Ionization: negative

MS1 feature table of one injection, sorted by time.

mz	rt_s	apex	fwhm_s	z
201.852	947	2.7e1	4	-
197.803	947	1.5e1	5	-
387.696	947	1.3e1	6	-
274.790	947	2.0e1	5	-
308.747	948	1.7e1	5	-
384.167	948	1.2e1	4	-
276.788	948	8.1e0	5	-
114.931	948	3.1e1	6	-
683.468	948	2.9e1	4	-
341.722	948	1.3e1	3	-
299.779	948	9.1e0	5	-
476.180	949	1.5e1	8	-
293.176	949	3.7e1	12	-
613.388	949	2.7e1	5	-
102.933	949	2.4e1	10	-
494.099	949	1.7e1	4	-
118.903	949	1.4e1	5	-
713.186	950	2.5e1	5	-
925.221	950	2.2e1	6	-
492.101	950	1.9e1	8	-
201.853	951	2.7e1	4	-
446.163	951	1.3e1	5	-
216.854	952	3.3e1	8	-
114.934	952	2.6e1	6	-
486.282	952	1.2e1	3	-
406.269	952	3.4e1	15	-
184.868	952	2.7e1	2	-
208.822	952	1.7e1	3	-
827.421	952	6.1e0	4	-
406.263	953	3.0e1	7	-
283.779	953	1.3e1	6	-
234.820	953	3.0e1	4	-
217.849	953	1.5e1	6	-
713.506	953	1.1e1	5	-
102.944	954	1.4e1	3	-
162.835	954	1.2e1	6	-
293.170	954	2.9e1	3	-
174.865	954	2.0e1	7	-
495.345	954	1.3e1	5	-
144.922	955	3.7e1	6	-
743.460	955	7.1e0	3	-
197.804	956	2.1e1	3	-
465.329	956	1.6e1	4	-
184.865	956	1.9e1	5	-
710.495	956	1.3e1	4	-
185.859	956	1.1e1	6	-
325.183	957	3.7e1	5	-
627.398	957	1.2e1	4	-
683.469	957	2.6e1	6	-
486.288	957	1.0e1	4	-
160.845	958	2.4e1	8	-
308.753	958	2.0e1	6	-
272.786	958	1.9e1	23	-
293.178	958	3.0e1	6	-
102.935	958	1.8e1	5	-
150.891	958	9.0e0	4	-
141.923	959	1.5e1	9	-
499.360	960	2.8e1	3	-
114.933	960	2.3e1	3	-
162.838	960	1.6e1	3	-
236.813	960	1.4e1	5	-
341.715	961	1.3e1	5	-
715.175	961	9.1e0	5	-
178.832	961	7.1e0	4	-
451.320	962	1.2e1	6	-
162.841	962	1.9e1	4	-
118.899	962	1.8e1	11	-
392.683	962	1.4e1	5	-
627.412	962	1.3e1	11	-
114.932	963	2.8e1	7	-
195.810	963	2.4e1	3	-
184.860	964	2.6e1	10	-
713.180	964	2.1e1	6	-
174.858	964	1.0e1	6	-
406.268	965	4.0e1	10	-
234.816	965	3.7e1	11	-
272.792	965	1.9e1	3	-
184.865	965	3.4e1	12	-
926.192	965	1.6e1	4	-
109.935	965	6.1e0	3	-
136.889	966	3.6e1	7	-
655.501	966	2.8e1	3	1
144.923	966	2.8e1	17	-
903.673	966	8.1e0	5	-
299.779	967	1.3e1	3	-
485.283	967	3.3e1	4	-
901.655	967	1.7e1	3	-
236.823	967	1.3e1	5	-
201.855	968	3.6e1	11	-
409.279	968	1.0e1	5	-
714.171	968	9.1e0	5	-
126.928	968	8.1e0	3	-
263.159	968	2.8e1	10	-
299.254	968	1.1e1	3	-
195.809	969	2.6e1	8	-
160.914	969	8.1e0	5	-
160.843	970	2.8e1	8	-
451.306	970	8.9e0	3	-
293.174	970	4.2e1	23	-
216.847	970	2.7e1	10	-
249.147	970	5.1e0	3	-
325.179	971	4.2e1	17	-
433.334	971	1.4e1	4	-
1120.814	971	4.1e0	5	-
173.868	972	1.2e1	4	-
485.279	972	2.7e1	3	-
236.814	972	1.6e1	8	-
714.151	972	1.0e1	4	-
164.835	972	1.0e1	9	-
902.669	973	1.1e1	3	-
174.860	973	9.1e0	6	-
425.349	973	8.1e0	6	-
197.804	974	4.1e1	7	-
162.838	974	2.6e1	5	-
238.828	974	1.0e1	5	-
439.308	974	9.8e0	4	-
645.476	974	7.7e0	4	-
925.208	974	2.5e1	6	-
1001.248	975	1.5e1	5	-
810.351	975	8.1e0	3	-
198.864	975	1.5e1	5	-
492.102	975	1.1e1	4	-
615.371	975	5.8e0	4	-
101.935	976	3.5e1	6	-
465.321	976	2.1e1	3	-
263.162	976	2.0e1	5	-
705.479	976	1.1e1	3	-
234.815	976	4.0e1	3	-
184.860	976	2.8e1	4	-
263.167	976	2.3e1	5	-
102.947	976	1.4e1	6	-
790.213	976	7.1e0	5	-
114.934	977	2.1e1	9	-
132.919	977	1.3e1	5	-
425.095	977	6.9e0	4	-
299.779	978	9.1e0	6	-
459.323	978	1.8e1	4	-
113.925	979	4.1e1	49	-
713.162	979	2.7e1	9	-
123.899	979	1.0e1	8	-
731.393	979	9.1e0	4	-
925.239	979	2.4e1	5	-
926.213	979	1.7e1	4	-
103.918	979	5.1e0	5	-
201.851	980	3.3e1	7	-
459.316	980	1.7e1	3	-
509.346	980	1.0e1	3	-
132.898	980	8.2e0	6	-
845.595	980	8.1e0	5	-
184.863	980	2.8e1	3	-
135.896	981	2.2e1	12	-
195.807	981	3.5e1	19	-
339.198	981	1.4e1	6	-
118.898	981	9.2e0	5	-
483.335	981	9.0e0	4	-
144.921	982	2.8e1	9	-
492.088	982	1.1e1	4	-
162.837	982	2.7e1	3	-
714.186	982	1.4e1	5	-
219.833	982	1.1e1	4	-
274.788	982	9.1e0	5	-
685.495	983	3.1e1	7	-
201.855	983	2.6e1	9	-
415.317	983	4.1e0	5	-
667.498	983	2.0e1	6	-
220.817	983	1.2e1	3	-
120.901	983	5.1e0	6	-
160.842	984	2.7e1	6	-
341.722	984	9.1e0	5	-
451.358	984	8.6e0	5	-
887.683	984	1.5e1	9	-
669.516	984	1.1e1	4	-
709.510	985	2.1e1	7	-
765.596	985	6.7e0	5	-
236.811	986	2.0e1	11	-
135.892	986	1.9e1	7	-
223.829	986	7.1e0	5	-
339.199	986	1.7e1	3	-
197.806	987	4.2e1	18	-
201.851	987	3.5e1	6	-
160.840	987	2.7e1	5	-
713.160	987	2.8e1	3	-
182.990	987	1.8e1	8	-
326.189	987	8.9e0	4	-
585.359	987	7.1e0	5	-
757.417	988	3.0e1	4	-
691.518	988	2.0e1	5	-
216.854	988	1.6e1	5	-
234.815	989	3.7e1	8	-
325.181	989	3.5e1	20	-
144.924	989	2.9e1	3	-
236.819	989	1.7e1	3	-
425.103	990	9.1e0	5	-
295.734	990	7.1e0	4	-
135.895	990	1.5e1	8	-
510.322	991	1.2e1	4	-
699.485	991	1.2e1	6	-
218.824	992	1.8e1	2	-
120.995	992	3.5e1	3	-
407.268	992	1.4e1	4	-
887.660	992	8.6e0	3	-
925.213	993	2.6e1	6	-
198.860	993	1.6e1	4	-
805.603	994	1.6e1	4	-
264.160	994	8.1e0	6	-
263.162	994	2.5e1	7	-
114.936	994	1.4e1	3	-
120.991	994	1.2e1	3	-
763.563	994	1.2e1	5	-
668.507	994	8.1e0	5	-
234.819	995	3.1e1	4	-
713.178	995	2.9e1	10	-
423.328	995	1.7e1	5	-
741.459	995	9.1e0	4	-
132.990	995	7.1e0	4	-
901.668	995	3.2e1	4	-
437.336	995	1.3e1	6	-
184.860	996	1.6e1	4	-
713.471	996	3.8e1	13	-
184.865	997	2.2e1	7	-
926.218	997	1.6e1	3	-
102.934	998	1.2e1	5	-
573.418	998	2.3e1	5	-
479.327	998	8.1e0	5	-
485.279	999	2.6e1	3	-
684.495	999	1.7e1	7	-
216.850	999	1.4e1	5	-
715.145	999	1.0e1	5	-
180.841	999	5.1e0	5	-
125.927	1000	2.1e1	4	-
145.927	1000	7.1e0	4	-
326.184	1000	6.1e0	8	-
709.544	1000	1.8e1	5	-
572.420	1001	4.3e1	12	-
902.679	1001	1.8e1	4	-
692.527	1002	1.5e1	7	-
265.137	1002	8.1e0	6	-
713.163	1003	2.9e1	3	-
132.870	1003	9.8e0	3	-
407.254	1003	1.6e1	4	-
887.638	1003	1.2e1	5	-
137.885	1004	9.1e0	6	-
325.181	1004	3.2e1	12	-
406.261	1004	2.9e1	4	-
509.322	1004	2.7e1	4	-
682.523	1004	1.5e1	4	-
202.862	1004	9.1e0	8	-
145.932	1005	9.1e0	5	-
691.541	1005	2.4e1	7	-
901.658	1005	2.0e1	4	-
114.928	1005	1.5e1	7	-
653.486	1005	1.2e1	4	-
723.581	1005	7.9e0	4	-
495.317	1006	3.1e1	4	-
925.209	1006	2.8e1	3	-
234.817	1006	3.3e1	8	-
1001.241	1006	2.0e1	2	-
125.928	1006	1.8e1	5	-
195.812	1006	1.5e1	5	-
220.821	1006	1.5e1	8	-
197.800	1006	1.4e1	3	-
681.499	1007	2.5e1	3	-
239.066	1007	6.1e0	4	-
697.483	1007	1.8e1	6	-
669.474	1007	1.6e1	3	-
805.603	1008	2.1e1	10	-
118.899	1008	1.2e1	5	-
162.840	1008	1.0e1	8	-
132.918	1008	9.4e0	5	-
877.658	1008	7.2e0	6	-
523.340	1009	1.3e1	6	-
927.182	1009	6.1e0	6	-
692.538	1010	1.5e1	3	-
741.498	1010	7.8e0	3	-
218.821	1010	3.0e1	4	-
713.161	1010	2.6e1	10	-
201.861	1010	2.6e1	6	-
263.164	1010	2.4e1	4	-
293.174	1010	2.1e1	3	-
195.807	1010	9.1e0	4	-
819.602	1011	7.2e0	4	-
639.458	1011	2.0e1	3	-
125.924	1011	1.5e1	4	-
132.897	1011	1.5e1	5	-
915.635	1011	1.3e1	4	-
640.485	1011	1.0e1	4	-
697.492	1012	2.4e1	3	-
699.499	1012	2.0e1	6	-
1001.264	1012	1.2e1	4	-
727.486	1012	9.1e0	6	-
168.982	1012	6.7e0	7	-
395.289	1012	6.1e0	2	-
469.339	1012	5.4e0	5	-
713.479	1012	2.5e1	3	-
178.840	1012	7.1e0	5	-
135.890	1013	2.0e1	4	-
160.914	1013	8.1e0	9	-
121.031	1013	6.9e0	7	-
263.158	1013	2.7e1	10	-
135.895	1013	2.3e1	12	-
118.927	1013	1.1e1	5	-
264.159	1013	9.1e0	7	-
249.153	1013	8.1e0	3	-
144.921	1014	4.2e1	25	-
407.262	1014	1.5e1	6	-
114.930	1014	1.4e1	5	-
421.219	1014	1.1e1	3	-
132.923	1014	8.4e0	2	-
201.853	1015	2.8e1	7	-
691.522	1015	2.6e1	5	-
681.506	1015	2.3e1	4	-
640.471	1015	1.2e1	5	-
236.810	1016	1.7e1	5	-
425.099	1016	1.0e1	6	-
467.309	1016	2.8e1	5	-
263.165	1017	2.1e1	6	-
915.657	1017	1.4e1	6	-
698.510	1017	1.3e1	6	-
197.856	1017	7.5e0	6	-
184.861	1018	2.0e1	15	-
339.193	1018	1.8e1	5	-
573.410	1018	9.6e0	5	-
657.512	1018	4.1e0	4	-
425.092	1019	9.1e0	5	-
218.825	1019	3.9e1	5	-
791.486	1019	2.9e1	3	-
118.924	1019	1.2e1	6	-
125.926	1019	1.2e1	5	-
486.271	1019	1.1e1	7	-
685.466	1020	1.8e1	3	-
145.914	1020	5.1e0	4	-
339.196	1020	1.8e1	3	-
219.825	1020	1.3e1	4	-
926.221	1021	2.6e1	7	-
182.984	1021	1.5e1	4	-
569.429	1021	1.4e1	2	-
407.258	1021	2.3e1	6	-
123.902	1021	1.1e1	5	-
160.842	1022	1.7e1	7	-
325.182	1022	3.1e1	9	-
125.896	1022	1.3e1	3	-
168.987	1022	1.0e1	11	-
118.899	1023	3.2e1	6	-
132.867	1023	2.8e1	4	-
178.841	1023	2.1e1	4	-
162.837	1023	2.0e1	6	-
684.503	1023	1.9e1	3	-
114.931	1023	1.6e1	5	-
820.573	1023	9.1e0	4	-
201.857	1023	4.3e1	4	-
695.529	1023	2.3e1	3	-
120.897	1023	1.3e1	9	-
671.473	1023	1.1e1	3	-
452.408	1024	4.2e1	4	-
339.189	1024	2.0e1	6	-
735.499	1024	9.7e0	7	-
915.656	1024	6.1e0	3	-
406.267	1024	3.6e1	10	-
220.823	1024	3.6e1	3	-
453.398	1024	1.9e1	3	-
277.138	1025	1.1e1	5	-
160.914	1025	1.0e1	5	-
698.490	1025	3.1e1	5	-
627.462	1026	1.7e1	4	-
611.434	1027	1.3e1	5	-
145.925	1027	9.1e0	7	-
925.211	1028	3.0e1	10	-
572.421	1028	2.2e1	4	-
649.232	1028	2.0e1	4	-
486.279	1028	1.5e1	8	-
232.824	1028	1.4e1	4	-
162.841	1028	7.1e0	3	-
236.814	1028	3.1e1	5	-
216.845	1028	1.6e1	11	-
201.853	1029	4.2e1	7	-
150.889	1029	1.5e1	3	-
723.568	1029	1.3e1	6	-
219.826	1029	1.7e1	5	-
263.164	1030	2.5e1	4	-
653.479	1030	2.4e1	10	-
473.251	1030	1.7e1	6	-
681.525	1030	1.7e1	5	-
118.927	1030	1.3e1	4	-
125.925	1031	1.4e1	4	-
132.866	1031	1.1e1	6	-
468.352	1031	6.3e0	5	-
637.135	1031	1.5e1	8	-
102.934	1032	2.2e1	6	-
369.314	1032	6.3e0	4	-
102.929	1033	2.0e1	6	-
709.550	1033	2.0e1	4	-
693.518	1033	1.4e1	7	-
160.838	1033	1.0e1	5	-
162.839	1033	8.6e0	6	-
236.809	1033	3.4e1	4	-
721.441	1033	1.1e1	4	-
312.831	1033	1.0e1	4	-
321.216	1033	5.1e0	4	-
483.338	1034	1.7e1	3	-
182.989	1034	1.4e1	3	-
